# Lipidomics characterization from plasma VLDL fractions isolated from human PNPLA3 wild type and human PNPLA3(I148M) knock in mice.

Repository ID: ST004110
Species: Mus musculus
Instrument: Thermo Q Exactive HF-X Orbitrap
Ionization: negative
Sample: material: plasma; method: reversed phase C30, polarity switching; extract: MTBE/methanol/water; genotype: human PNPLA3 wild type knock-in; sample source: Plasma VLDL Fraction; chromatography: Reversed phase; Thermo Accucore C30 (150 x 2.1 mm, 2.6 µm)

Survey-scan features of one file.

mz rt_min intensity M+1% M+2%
250.1605 6.80 8.8e4 - -
208.0726 6.80 8.0e4 - -
247.7946 6.80 6.9e4 - -
225.9081 6.80 6.6e4 - -
536.8643 6.82 1.8e5 - -
540.8338 6.82 7.1e4 - -
590.8980 6.83 1.1e5 - -
584.8410 6.83 9.5e4 - -
372.1140 6.85 7.6e4 - -
744.5998 6.85 4.9e4 - -
369.1032 6.85 4.8e4 - -
692.7808 6.85 4.8e4 - -
522.9103 6.86 8.6e4 - -
553.8803 6.86 7.1e4 - -
508.8692 6.86 6.1e4 - -
304.9146 6.86 5.3e4 - -
256.9554 6.88 8.9e4 - -
572.8222 6.88 7.5e4 - -
460.8922 6.88 7.4e4 - -
534.8672 6.88 5.7e4 - -
303.9139 6.88 4.7e4 - -
542.8533 6.89 8.6e4 - -
514.9217 6.91 1.2e5 - -
503.9069 6.91 5.7e4 - -
474.9075 6.91 5.1e4 - -
555.8518 6.91 5.0e4 - -
690.7839 6.92 5.9e4 - -
267.0679 6.92 5.6e4 - -
605.8538 6.92 5.0e4 - -
472.9362 6.94 1.5e5 - -
607.8524 6.94 7.7e4 - -
250.9808 6.94 7.3e4 - -
396.8918 6.94 5.7e4 - -
492.8745 6.94 4.7e4 - -
666.8463 6.95 5.9e4 - -
212.9648 6.97 4.8e4 - -
484.9551 6.98 1.6e5 - -
838.9490 6.98 6.5e4 - -
504.8768 7.00 8.9e4 - -
249.1187 7.00 8.7e4 - -
243.0606 7.00 6.9e4 - -
230.0415 7.00 5.6e4 - -
467.9490 7.00 5.2e4 - -
249.2137 7.01 8.0e4 - -
294.9541 7.01 7.2e4 - -
219.0984 7.01 6.3e4 - -
494.8721 7.01 6.2e4 - -
590.8321 7.04 8.2e4 - -
494.8530 7.06 7.7e4 - -
224.9670 7.07 1.3e5 - -
737.5821 7.07 6.3e4 - -
372.1278 7.07 5.0e4 - -
626.8556 7.09 5.9e4 - -
656.8231 7.10 1.9e5 - -
249.1168 7.10 8.2e4 - -
208.0726 7.10 7.3e4 - -
636.8782 7.12 9.0e4 - -
472.9115 7.12 8.5e4 - -
249.2143 7.12 6.7e4 - -
619.8712 7.12 6.5e4 - -
655.8290 7.12 5.8e4 - -
242.1765 7.13 9.6e4 - -
500.9067 7.15 1.2e5 - -
248.8303 7.15 1.1e5 - -
588.8354 7.15 9.5e4 - -
224.9651 7.16 7.0e4 - -
566.8928 7.16 5.1e4 - -
359.1082 7.18 8.1e4 - -
519.9202 7.18 5.9e4 - -
534.8664 7.18 5.7e4 - -
690.7839 7.19 9.9e4 - -
243.0605 7.19 9.7e4 - -
666.8451 7.19 7.5e4 - -
230.0415 7.19 6.6e4 - -
530.9349 7.19 6.4e4 - -
602.8541 7.21 1.4e5 - -
670.8383 7.21 7.4e4 - -
744.5988 7.21 5.8e4 - -
814.6024 7.22 1.8e5 36 -
467.9490 7.22 8.2e4 - -
568.8928 7.24 1.8e5 - -
343.1243 7.24 8.3e4 - -
574.8184 7.24 6.3e4 - -
219.0984 7.24 6.3e4 - -
743.5961 7.25 1.2e5 - -
250.9806 7.25 9.3e4 - -
247.7946 7.25 8.3e4 - -
201.0989 7.25 7.7e4 - -
490.8590 7.25 6.3e4 - -
301.5255 7.25 6.2e4 - -
609.8498 7.25 5.7e4 - -
482.9580 7.27 1.7e5 - -
540.9241 7.27 9.7e4 - -
548.8831 7.27 7.5e4 - -
287.0694 7.27 6.0e4 - -
384.9487 7.27 5.8e4 - -
505.9044 7.27 4.7e4 - -
624.8593 7.28 1.7e5 - -
762.6025 7.28 1.3e5 45 -
362.9416 7.28 7.1e4 - -
256.9554 7.28 7.0e4 - -
378.9325 7.28 5.9e4 - -
735.5827 7.29 1.8e5 44 39
582.9094 7.29 1.5e5 - -
508.8930 7.29 9.2e4 - -
623.8652 7.29 7.9e4 - -
585.9100 7.29 7.3e4 - -
838.9487 7.29 6.2e4 - -
492.8563 7.31 1.0e5 - -
573.8913 7.31 1.0e5 - -
644.8049 7.31 9.7e4 - -
538.8392 7.31 5.1e4 - -
210.8842 7.31 5.0e4 - -
616.8707 7.32 1.3e5 - -
506.8722 7.32 1.1e5 - -
619.8710 7.32 6.2e4 - -
504.8787 7.32 5.1e4 - -
638.8131 7.37 1.3e5 - -
688.7874 7.37 1.1e5 - -
589.9036 7.37 6.8e4 - -
692.7802 7.37 5.7e4 - -
612.8398 7.37 5.0e4 - -
554.8741 7.38 2.0e5 - -
642.8076 7.38 1.4e5 - -
602.9159 7.38 7.3e4 - -
393.9437 7.38 5.3e4 - -
793.6304 7.40 1.4e5 56 -
670.8388 7.40 1.0e5 - -
607.8522 7.40 9.2e4 - -
242.1766 7.40 8.5e4 - -
519.9192 7.40 7.5e4 - -
508.8688 7.40 4.8e4 - -
224.9704 7.41 1.0e5 - -
844.9489 7.41 8.6e4 - -
660.8181 7.41 6.7e4 - -
248.9372 7.44 1.3e5 - -
572.8217 7.44 7.2e4 - -
250.1603 7.44 6.8e4 - -
544.8484 7.44 5.7e4 - -
715.6150 7.44 4.7e4 - -
598.9226 7.49 7.4e4 - -
229.0080 7.49 5.8e4 - -
384.9488 7.50 5.8e4 - -
239.0671 7.50 5.2e4 - -
605.8556 7.52 6.7e4 - -
299.0981 7.52 6.2e4 - -
249.1195 7.54 9.6e4 - -
600.9194 7.54 8.7e4 - -
472.9116 7.54 8.3e4 - -
249.9635 7.54 8.3e4 - -
212.9649 7.54 6.2e4 - -
248.7300 7.56 1.4e5 - -
249.2139 7.56 9.7e4 - -
736.5861 7.57 9.8e4 - -
359.1082 7.57 8.1e4 - -
763.6050 7.57 7.1e4 - -
621.8683 7.57 7.0e4 - -
376.0682 7.60 7.4e4 - -
480.9610 7.60 5.7e4 - -
538.8374 7.60 5.2e4 - -
250.9806 7.62 9.1e4 - -
256.9555 7.62 7.9e4 - -
737.5816 7.62 6.1e4 - -
249.2191 7.63 7.0e4 - -
548.9483 7.63 6.6e4 - -
245.9890 7.65 7.0e4 - -
548.8828 7.65 6.4e4 - -
210.8840 7.66 1.0e5 - -
280.0900 7.66 5.5e4 - -
424.8885 7.66 5.1e4 - -
668.8424 7.69 1.1e5 - -
571.8940 7.69 5.3e4 - -
248.8289 7.71 1.1e5 - -
230.0414 7.71 6.7e4 - -
378.9323 7.71 6.5e4 - -
362.9416 7.71 6.2e4 - -
367.1353 7.71 5.9e4 - -
794.6335 7.71 5.8e4 - -
343.1240 7.72 7.1e4 - -
299.0983 7.74 5.8e4 - -
727.6502 7.74 5.8e4 - -
715.6126 7.74 5.4e4 - -
456.8980 7.75 7.7e4 - -
554.9394 7.75 5.7e4 - -
311.1694 7.77 8.5e4 - -
763.6047 7.77 6.0e4 - -
666.8457 7.77 5.5e4 - -
249.9637 7.78 9.6e4 - -
346.9974 7.78 7.4e4 - -
294.9540 7.78 7.3e4 - -
584.8407 7.78 6.5e4 - -
248.7304 7.80 1.1e5 - -
670.8382 7.82 8.1e4 - -
582.8829 7.82 6.2e4 - -
236.9300 7.84 1.8e5 - -
212.9107 7.84 1.4e5 - -
249.1199 7.84 7.5e4 - -
424.8887 7.84 6.2e4 - -
602.9165 7.84 5.8e4 - -
253.1450 7.84 4.8e4 - -
285.9093 7.85 6.5e4 - -
237.0756 7.85 5.8e4 - -
508.8933 7.87 7.3e4 - -
311.1693 7.91 7.9e4 - -
299.0980 7.91 7.5e4 - -
224.9696 7.93 1.3e5 - -
330.1120 7.93 7.8e4 - -
458.8945 7.94 7.4e4 - -
686.7894 7.94 6.8e4 - -
638.8130 7.96 9.0e4 - -
376.0679 7.96 7.8e4 - -
844.9488 7.97 5.3e4 - -
210.8839 7.99 2.1e5 - -
250.9806 7.99 1.8e5 - -
424.8892 7.99 1.5e5 - -
688.9577 7.99 6.2e4 - -
371.9015 7.99 5.8e4 - -
598.9229 8.00 6.7e4 - -
460.8923 8.00 4.9e4 - -
248.9372 8.02 1.5e5 - -
247.7947 8.02 8.1e4 - -
480.9604 8.02 5.0e4 - -
250.1601 8.03 8.2e4 - -
249.0100 8.05 1.1e5 - -
393.9437 8.05 5.6e4 - -
251.0917 8.06 1.1e5 - -
219.0984 8.06 6.7e4 - -
415.9251 8.06 5.0e4 - -
325.1845 8.09 8.3e4 - -
773.6426 8.09 7.1e4 - -
231.0486 8.09 5.5e4 - -
301.5243 8.09 5.5e4 - -
201.0988 8.10 7.2e4 - -
556.8709 8.10 6.4e4 - -
303.9141 8.12 7.3e4 - -
249.9640 8.13 7.4e4 - -
249.1169 8.15 8.7e4 - -
384.9485 8.15 7.0e4 - -
632.8833 8.15 6.3e4 - -
229.0081 8.15 5.5e4 - -
367.1349 8.15 5.4e4 - -
548.8820 8.16 5.9e4 - -
245.9889 8.18 5.7e4 - -
294.9539 8.19 7.7e4 - -
372.1274 8.21 5.0e4 - -
359.1082 8.22 8.3e4 - -
243.0605 8.22 7.4e4 - -
212.9649 8.22 6.3e4 - -
201.0989 8.24 8.6e4 - -
231.0490 8.24 5.9e4 - -
353.9548 8.25 7.4e4 - -
280.0900 8.25 7.0e4 - -
210.8836 8.27 1.7e5 - -
236.9295 8.27 1.4e5 - -
303.9139 8.27 1.1e5 - -
346.9974 8.27 8.9e4 - -
267.0679 8.27 7.7e4 - -
237.0758 8.27 7.1e4 - -
248.7301 8.30 1.3e5 - -
500.9068 8.30 9.5e4 - -
486.9523 8.30 5.9e4 - -
219.0984 8.31 6.7e4 - -
372.1140 8.33 1.1e5 - -
688.7872 8.33 7.4e4 - -
242.1765 8.33 7.3e4 - -
590.8981 8.34 8.7e4 - -
534.9316 8.34 8.4e4 - -
598.9221 8.34 7.6e4 - -
317.0967 8.34 5.2e4 - -
384.9486 8.34 5.1e4 - -
230.0414 8.36 7.5e4 - -
844.9485 8.36 7.4e4 - -
794.6337 8.36 7.1e4 - -
508.8924 8.36 6.2e4 - -
736.5866 8.36 5.2e4 - -
249.9638 8.37 9.6e4 - -
376.0679 8.37 7.7e4 - -
343.1243 8.38 5.9e4 - -
514.9215 8.41 7.3e4 - -
250.9806 8.43 1.2e5 - -
838.9486 8.43 7.8e4 - -
300.0817 8.43 4.8e4 - -
458.8948 8.44 9.6e4 - -
256.9555 8.44 7.5e4 - -
396.8916 8.44 6.7e4 - -
210.8838 8.46 1.8e5 - -
424.8886 8.46 1.0e5 - -
369.8786 8.46 8.7e4 - -
245.9891 8.47 7.0e4 - -
486.9524 8.49 5.6e4 - -
330.1121 8.52 8.1e4 - -
576.8826 8.53 9.0e4 - -
253.1450 8.53 6.3e4 - -
242.1766 8.58 8.8e4 - -
814.6015 8.59 7.0e4 - -
346.9973 8.61 7.1e4 - -
500.9066 8.64 9.7e4 - -
280.0899 8.64 6.7e4 - -
343.1243 8.64 6.2e4 - -
540.9243 8.64 5.8e4 - -
838.9498 8.64 5.4e4 - -
262.9897 8.65 9.1e4 - -
756.9456 8.67 7.5e4 - -
294.9541 8.68 7.3e4 - -
642.8069 8.68 6.8e4 - -
508.8931 8.68 5.1e4 - -
301.5249 8.69 6.3e4 - -
456.8982 8.69 6.0e4 - -
244.1139 8.71 9.1e4 - -
219.0984 8.71 6.6e4 - -
586.8378 8.71 5.1e4 - -
362.9416 8.72 6.4e4 - -
250.9807 8.75 8.1e4 - -
540.9240 8.75 6.8e4 - -
250.1605 8.77 1.0e5 - -
247.7947 8.77 9.0e4 - -
249.2189 8.77 6.8e4 - -
602.8540 8.77 6.8e4 - -
367.1352 8.77 6.0e4 - -
209.1541 8.77 5.0e4 - -
311.1691 8.78 8.5e4 - -
542.8529 8.78 6.4e4 - -
590.8991 8.78 5.8e4 - -
248.8274 8.80 8.4e4 - -
249.9641 8.80 8.0e4 - -
212.9648 8.80 6.4e4 - -
642.8074 8.83 8.0e4 - -
299.0980 8.84 7.7e4 - -
230.0414 8.86 6.1e4 - -
201.0989 8.87 1.0e5 - -
393.9435 8.87 8.2e4 - -
735.5828 8.87 7.6e4 - -
378.9189 8.89 1.8e5 - -
267.0680 8.89 6.2e4 - -
362.8763 8.89 5.9e4 - -
249.2140 8.90 7.7e4 - -
762.6018 8.90 6.7e4 - -
556.8716 8.90 6.1e4 - -
582.8819 8.90 5.6e4 - -
514.9207 8.90 5.5e4 - -
235.9193 8.90 4.9e4 - -
219.0984 8.92 7.6e4 - -
256.9555 8.93 6.7e4 - -
346.9973 8.95 6.3e4 - -
376.0679 8.95 5.7e4 - -
508.8939 8.95 5.4e4 - -
224.9652 8.96 1.4e5 - -
311.1690 8.96 9.8e4 - -
397.3686 8.98 5.3e4 - -
247.7946 8.99 7.6e4 - -
652.8291 9.00 9.5e4 - -
248.8307 9.00 8.3e4 - -
250.9806 9.02 8.7e4 - -
466.9455 9.02 7.2e4 - -
756.9452 9.02 6.1e4 - -
249.1206 9.03 7.9e4 - -
249.0099 9.05 1.6e5 - -
372.1140 9.05 8.6e4 - -
231.0488 9.08 5.8e4 - -
393.9437 9.08 5.4e4 - -
224.9681 9.09 1.4e5 - -
236.9298 9.09 9.9e4 - -
602.8548 9.09 7.4e4 - -
369.8786 9.11 8.0e4 - -
610.8426 9.11 7.1e4 - -
201.0988 9.11 6.6e4 - -
540.9237 9.11 5.7e4 - -
486.9522 9.11 5.6e4 - -
840.9455 9.11 5.1e4 - -
688.9575 9.12 7.4e4 - -
735.5823 9.12 6.7e4 - -
652.8286 9.14 1.1e5 - -
458.8947 9.14 7.3e4 - -
262.9897 9.15 9.0e4 - -
237.0757 9.15 7.0e4 - -
239.0671 9.17 5.5e4 - -
492.8560 9.17 5.4e4 - -
294.9539 9.18 8.5e4 - -
362.9419 9.20 7.3e4 - -
369.1031 9.20 5.9e4 - -
359.1082 9.21 9.7e4 - -
325.1846 9.21 8.5e4 - -
256.9555 9.21 7.9e4 - -
536.8640 9.23 9.0e4 - -
484.9550 9.24 1.0e5 - -
285.9094 9.24 6.2e4 - -
227.0281 9.26 5.0e4 - -
249.2143 9.27 9.6e4 - -
384.9485 9.27 7.7e4 - -
514.9202 9.29 4.9e4 - -
248.8275 9.30 9.0e4 - -
506.8722 9.30 7.1e4 - -
688.9581 9.30 6.8e4 - -
212.9649 9.31 7.8e4 - -
540.9242 9.31 7.5e4 - -
376.0682 9.31 6.9e4 - -
458.8945 9.31 4.7e4 - -
616.8705 9.33 7.7e4 - -
500.9065 9.34 7.6e4 - -
230.0414 9.34 6.9e4 - -
